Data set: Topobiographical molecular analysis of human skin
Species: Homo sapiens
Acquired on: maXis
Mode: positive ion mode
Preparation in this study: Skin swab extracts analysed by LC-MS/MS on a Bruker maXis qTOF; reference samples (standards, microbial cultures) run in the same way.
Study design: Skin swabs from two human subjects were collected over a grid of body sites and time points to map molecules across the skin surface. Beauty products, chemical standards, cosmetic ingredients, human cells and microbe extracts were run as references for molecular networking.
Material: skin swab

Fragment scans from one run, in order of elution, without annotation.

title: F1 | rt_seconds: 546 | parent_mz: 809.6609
mz | Relative
----- | -----
640.9454 | 100
640.4420 | 72
173.1557 | 56
117.0897 | 46
115.1108 | 27
641.9556 | 25
726.4003 | 24
641.4554 | 21
670.4231 | 20
725.9016 | 19
791.8556 | 19
640.6064 | 18
651.4479 | 18
681.5106 | 18
684.4462 | 18
233.1763 | 17
671.9271 | 17
683.9834 | 17
724.9114 | 17
272.2021 | 17
325.2033 | 17
381.1131 | 17
419.3207 | 16
491.4132 | 16
619.8837 | 16
651.3390 | 16
671.4273 | 16
705.4310 | 16

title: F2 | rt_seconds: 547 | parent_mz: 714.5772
mz | Relative
----- | -----
640.4452 | 100
640.9482 | 49
641.4437 | 43
712.4110 | 21
635.4801 | 20
157.1223 | 16
712.5031 | 16
711.9095 | 15
712.9151 | 14
648.4285 | 13
175.1313 | 12
712.0092 | 11
637.9659 | 10
641.5479 | 10
319.7534 | 9
648.9081 | 9
682.9290 | 9
708.6083 | 9
117.0922 | 8
627.8790 | 8
293.2764 | 8
99.0836 | 8
115.0742 | 8
219.2071 | 8
378.8770 | 8
629.3894 | 8
121.0993 | 7
332.2541 | 7

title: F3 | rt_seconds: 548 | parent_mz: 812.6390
mz | Relative
----- | -----
810.1169 | 100
809.6168 | 89
810.6172 | 83
640.4446 | 52
640.9492 | 43
173.1543 | 28
641.4379 | 24
231.2004 | 16
811.1204 | 15
447.2895 | 14
648.4351 | 12
429.2815 | 11
612.4664 | 10
682.9493 | 10
118.0945 | 10
216.8498 | 10
394.8306 | 10
175.1274 | 9
365.1479 | 9
732.7587 | 9
809.9617 | 9
141.1129 | 9
255.2379 | 9
448.2950 | 9
801.1103 | 9
117.0911 | 9
674.0007 | 9
674.1246 | 9

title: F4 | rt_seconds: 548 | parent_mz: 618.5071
mz | Relative
----- | -----
173.1538 | 100
175.1342 | 48
117.0909 | 41
231.1952 | 38
233.1748 | 38
115.1115 | 33
291.2180 | 33
349.2566 | 30
289.2369 | 24
174.1575 | 16
115.0750 | 15
465.3430 | 11
407.3012 | 11
234.1787 | 9
176.1348 | 8
541.3873 | 8
159.1371 | 7
581.4233 | 7
523.3849 | 7
292.2190 | 7
231.1584 | 6
249.2061 | 6
261.2065 | 6
262.1949 | 6
309.2270 | 6
289.2031 | 6
466.3437 | 6
232.1953 | 6

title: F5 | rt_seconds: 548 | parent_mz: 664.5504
mz | Relative
----- | -----
655.9865 | 100
117.0910 | 55
173.1554 | 49
231.1987 | 45
289.2390 | 40
656.4948 | 40
662.8410 | 37
495.2706 | 36
627.9681 | 36
601.4209 | 30
641.4819 | 30
657.8342 | 30
660.1053 | 30
359.2466 | 28
627.4748 | 28
214.1558 | 27
356.7863 | 27
656.8403 | 25
658.9689 | 25
159.1257 | 24
192.9459 | 24
626.5839 | 24
661.9507 | 24
115.1111 | 23
332.1886 | 23
662.1711 | 23
107.9659 | 22
273.7030 | 22

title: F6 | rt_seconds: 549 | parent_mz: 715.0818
mz | Relative
----- | -----
640.9455 | 100
157.1222 | 78
712.5388 | 65
640.4438 | 63
706.0276 | 50
281.2434 | 38
641.4631 | 38
712.0154 | 35
694.6719 | 28
141.1647 | 27
706.5259 | 26
638.9716 | 25
464.8490 | 22
631.4405 | 22
233.1762 | 21
437.3086 | 21
692.4794 | 20
713.5753 | 20
561.4496 | 19
687.4243 | 19
175.1338 | 18
239.1572 | 18
458.7949 | 18
711.9014 | 18
117.0918 | 18
579.8527 | 18
657.3958 | 18
663.7831 | 18

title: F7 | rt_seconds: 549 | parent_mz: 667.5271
mz | Relative
----- | -----
664.5117 | 100
665.0092 | 75
665.5121 | 48
655.9962 | 30
666.0128 | 21
653.4422 | 18
173.1525 | 17
175.1338 | 16
658.0076 | 15
656.5003 | 13
640.4479 | 12
665.1532 | 12
119.0860 | 11
641.4555 | 11
117.0918 | 10
231.1954 | 10
487.3227 | 10
640.9447 | 10
409.2083 | 9
656.9982 | 9
619.4330 | 9
429.2883 | 8
660.0441 | 8
115.1150 | 8
255.1551 | 8
627.9817 | 8
658.4361 | 8
325.1934 | 7

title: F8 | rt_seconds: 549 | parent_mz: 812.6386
mz | Relative
----- | -----
809.6117 | 100
810.1162 | 98
810.6183 | 69
811.1131 | 51
173.1541 | 40
115.1094 | 21
640.4391 | 18
115.0768 | 15
726.4320 | 14
231.1917 | 14
810.3130 | 14
117.0911 | 12
217.1894 | 12
640.9491 | 11
175.1373 | 11
233.1729 | 10
675.4686 | 9
343.3177 | 8
429.2741 | 8
641.9822 | 8
427.3076 | 8
802.0757 | 8
810.3911 | 8
810.7223 | 8
177.1470 | 7
269.7245 | 7
777.5145 | 7
794.5652 | 7

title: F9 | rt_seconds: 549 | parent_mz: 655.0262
mz | Relative
----- | -----
651.9844 | 100
652.4839 | 95
652.9861 | 42
653.4869 | 21
626.9719 | 13
651.5018 | 12
627.4726 | 7
338.1104 | 7
173.1515 | 6
629.4572 | 6
272.2544 | 6
627.2758 | 5
231.1980 | 5
337.1080 | 5
380.2556 | 5
423.8394 | 5
630.4816 | 5
287.9381 | 5
525.3423 | 5
652.7470 | 5
283.2879 | 4
290.2435 | 4
389.2954 | 4
612.8546 | 4
652.4249 | 4
652.5946 | 4
652.9074 | 4
243.1740 | 4

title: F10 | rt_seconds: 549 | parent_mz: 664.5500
mz | Relative
----- | -----
655.9977 | 100
173.1531 | 90
656.4951 | 62
658.4852 | 48
117.0907 | 38
627.4826 | 37
174.1578 | 34
657.0034 | 34
115.1102 | 33
231.1956 | 32
233.1812 | 27
657.1713 | 24
627.9802 | 23
658.9688 | 19
659.7936 | 17
214.1557 | 17
243.1739 | 17
480.8748 | 17
512.7909 | 17
662.4778 | 16

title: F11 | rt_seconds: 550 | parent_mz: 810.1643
mz | Relative
----- | -----
173.1514 | 100
115.1120 | 48
231.1935 | 47
233.1729 | 44
804.0756 | 37
116.1162 | 30
640.9463 | 30
640.4449 | 29
117.0898 | 28
808.6338 | 28
157.1290 | 25
801.6025 | 25
802.1160 | 25
150.9766 | 21
311.2234 | 21
611.4198 | 21
806.5441 | 21
807.6278 | 20
149.1257 | 20
386.7670 | 20
543.3987 | 20
641.4537 | 20
801.1118 | 20
808.5776 | 20
806.4113 | 19

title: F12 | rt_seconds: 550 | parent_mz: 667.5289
mz | Relative
----- | -----
664.5108 | 100
665.0131 | 96
665.5126 | 60
666.0132 | 15
173.1542 | 15
656.4979 | 14
115.1115 | 12
117.0914 | 10
233.1763 | 10
655.9963 | 10
327.7607 | 10
656.9952 | 9
298.7433 | 9
175.1328 | 8
658.9786 | 7
640.4432 | 6
119.0868 | 6
657.9819 | 5
657.5101 | 5
658.4817 | 5
199.1685 | 5
446.8307 | 5
621.4236 | 4
371.2395 | 4
596.4675 | 4
231.2011 | 4
356.7862 | 4
405.3283 | 4
